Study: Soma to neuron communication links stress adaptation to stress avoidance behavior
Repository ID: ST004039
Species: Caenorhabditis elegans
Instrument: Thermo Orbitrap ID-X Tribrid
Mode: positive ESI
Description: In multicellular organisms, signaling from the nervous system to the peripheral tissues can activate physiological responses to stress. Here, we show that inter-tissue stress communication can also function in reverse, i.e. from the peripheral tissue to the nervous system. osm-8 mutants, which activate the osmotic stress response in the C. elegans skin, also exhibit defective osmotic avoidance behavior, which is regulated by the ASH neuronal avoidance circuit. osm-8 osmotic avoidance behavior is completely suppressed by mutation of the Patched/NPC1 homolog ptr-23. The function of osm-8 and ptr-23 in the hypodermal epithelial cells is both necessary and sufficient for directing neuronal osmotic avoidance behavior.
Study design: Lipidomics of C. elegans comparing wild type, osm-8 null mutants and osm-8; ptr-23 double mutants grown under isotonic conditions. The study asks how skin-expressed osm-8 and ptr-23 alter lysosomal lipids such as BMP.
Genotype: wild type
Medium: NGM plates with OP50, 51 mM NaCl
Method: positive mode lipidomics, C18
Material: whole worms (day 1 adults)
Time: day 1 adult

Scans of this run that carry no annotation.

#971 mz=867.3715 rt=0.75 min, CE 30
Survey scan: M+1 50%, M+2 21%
#Peak m/z,height %
453.167,100
454.171,5

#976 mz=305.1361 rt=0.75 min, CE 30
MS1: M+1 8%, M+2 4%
#Peak m/z,height %
60.081,5
96.061,3
111.129,4
158.006,3
159.041,4
305.138,100

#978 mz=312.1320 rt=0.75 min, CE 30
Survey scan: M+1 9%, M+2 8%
#Peak m/z,height %
60.081,28
243.861,11
312.134,100

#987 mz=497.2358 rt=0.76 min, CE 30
#Peak m/z,height %
83.060,68
134.929,9
184.169,17
477.227,10
497.238,100

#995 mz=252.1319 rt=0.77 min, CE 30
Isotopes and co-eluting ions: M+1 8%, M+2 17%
#Peak m/z,height %
79.893,2
146.000,2
163.199,3
252.132,100

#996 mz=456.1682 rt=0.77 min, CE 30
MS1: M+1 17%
#Peak m/z,height %
58.978,11
102.091,22
169.901,10
456.167,100

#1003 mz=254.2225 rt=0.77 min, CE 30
#Peak m/z,height %
84.081,33
123.117,39
125.830,35
128.030,31
149.132,32
196.170,33
254.221,100

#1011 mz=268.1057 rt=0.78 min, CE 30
#Peak m/z,height %
59.049,85
97.998,56
103.075,89
104.992,100
133.086,54
141.063,52
210.186,85
250.184,79
268.107,98

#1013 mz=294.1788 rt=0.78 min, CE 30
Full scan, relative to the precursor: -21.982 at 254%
#Peak m/z,height %
72.081,7
185.805,6
195.103,6
294.179,100

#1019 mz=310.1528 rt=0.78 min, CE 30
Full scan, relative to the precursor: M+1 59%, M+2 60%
#Peak m/z,height %
63.062,17
88.112,100
116.971,16
165.882,17

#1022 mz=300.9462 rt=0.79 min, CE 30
#Peak m/z,height %
70.065,66
89.059,34
102.091,100
123.117,55
156.139,44
159.066,80
199.181,85
200.128,92
208.028,38
220.107,51
242.211,35
282.242,80

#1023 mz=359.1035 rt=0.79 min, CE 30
#Peak m/z,height %
60.081,28
123.117,43
146.117,100
216.123,35

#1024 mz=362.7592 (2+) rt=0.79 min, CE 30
#Peak m/z,height %
81.070,4
84.081,2
85.065,2
97.065,2
99.044,3
102.091,43
104.992,2
106.086,3
123.117,23
124.120,2
139.074,2
140.143,8
156.102,3
171.126,6
184.132,3
193.138,3
202.107,20
206.440,2
212.165,11
220.118,5
233.132,4
234.177,5
258.169,2
284.186,5
292.699,5
312.714,31
313.217,11
341.243,8
345.183,4
362.759,100
485.284,4
541.349,21
542.351,5
584.390,3
585.374,13
586.385,2

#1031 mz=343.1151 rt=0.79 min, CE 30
#Peak m/z,height %
116.070,78
198.123,45
199.145,49
201.160,100
260.149,62
301.091,45

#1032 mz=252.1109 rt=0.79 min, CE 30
#Peak m/z,height %
53.022,36
59.049,100
194.167,45
234.186,58

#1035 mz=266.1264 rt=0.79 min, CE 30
#Peak m/z,height %
60.081,100
102.048,43
102.091,64
146.116,49
242.089,40

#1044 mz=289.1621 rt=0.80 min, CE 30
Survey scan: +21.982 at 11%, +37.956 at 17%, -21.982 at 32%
#Peak m/z,height %
128.067,4
289.162,100

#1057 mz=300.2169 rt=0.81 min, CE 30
#Peak m/z,height %
102.091,7
123.117,12
156.100,7
159.065,9
168.174,12
199.181,11
282.242,18
300.218,100

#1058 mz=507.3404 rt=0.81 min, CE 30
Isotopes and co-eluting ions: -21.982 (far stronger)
#Peak m/z,height %
82.118,9
184.169,100
202.106,10
209.061,10
236.102,11
293.161,9
326.726,8
332.800,9
442.784,9
495.981,11
507.344,54

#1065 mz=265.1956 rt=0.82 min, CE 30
#Peak m/z,height %
64.922,52
102.091,67
109.065,91
123.117,55
265.194,100

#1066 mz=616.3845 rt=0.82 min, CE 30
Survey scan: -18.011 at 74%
#Peak m/z,height %
166.047,22
176.077,25
184.073,29
202.181,100
202.219,32
272.070,22
287.793,23
333.858,25
489.496,31

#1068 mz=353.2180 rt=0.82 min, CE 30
#Peak m/z,height %
113.926,27
159.063,24
170.908,28
196.073,30
226.269,30
253.129,100
353.218,92

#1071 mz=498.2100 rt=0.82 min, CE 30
#Peak m/z,height %
77.039,78
83.061,100
112.123,81
167.794,72
180.100,96
320.665,83
423.412,75
490.687,86

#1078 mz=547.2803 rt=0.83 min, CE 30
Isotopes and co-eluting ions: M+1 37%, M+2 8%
#Peak m/z,height %
133.076,100

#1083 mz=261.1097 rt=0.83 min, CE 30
#Peak m/z,height %
59.049,33
88.075,41
144.045,100
154.159,56
155.162,36
212.037,26
242.211,29
243.214,41

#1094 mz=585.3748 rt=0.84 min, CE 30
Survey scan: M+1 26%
#Peak m/z,height %
86.096,30
96.920,13
102.092,42
149.845,15
184.170,33
202.109,25
227.175,19
228.177,14
262.020,15
276.324,15
284.186,50
285.184,14
385.269,23
436.761,13
485.289,18
493.149,15
585.377,100

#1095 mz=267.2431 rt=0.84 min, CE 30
#Peak m/z,height %
59.049,25
60.081,36
89.060,70
98.123,26
109.101,26
123.080,26
195.121,32
221.039,22
249.146,26
250.216,26
251.186,21
267.245,100

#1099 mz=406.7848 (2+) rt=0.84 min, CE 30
#Peak m/z,height %
88.112,8
102.091,81
123.117,22
124.761,8
174.202,8
176.480,7
256.191,10
264.144,14
356.742,16
406.785,100
496.765,9
629.404,28
630.406,15

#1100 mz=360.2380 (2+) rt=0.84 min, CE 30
#Peak m/z,height %
84.080,4
88.075,18
88.112,4
97.065,4
99.044,8
102.091,32
123.117,16
134.718,4
140.143,4
146.691,3
149.073,6
155.071,12
156.102,13
171.126,10
198.092,6
202.108,16
212.166,9
220.118,75
233.132,19
264.259,4
292.702,4
303.291,4
312.715,34
332.034,4
341.244,5
345.185,10
362.247,8
362.759,100
363.260,14
452.825,3
541.345,19
585.376,11
703.273,4

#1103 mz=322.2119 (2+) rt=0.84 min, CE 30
#Peak m/z,height %
87.353,29
102.091,69
103.963,26
109.067,33
123.117,56
136.962,30
193.139,60
196.604,30
215.152,87
216.123,31
260.150,42
272.168,43
322.210,100
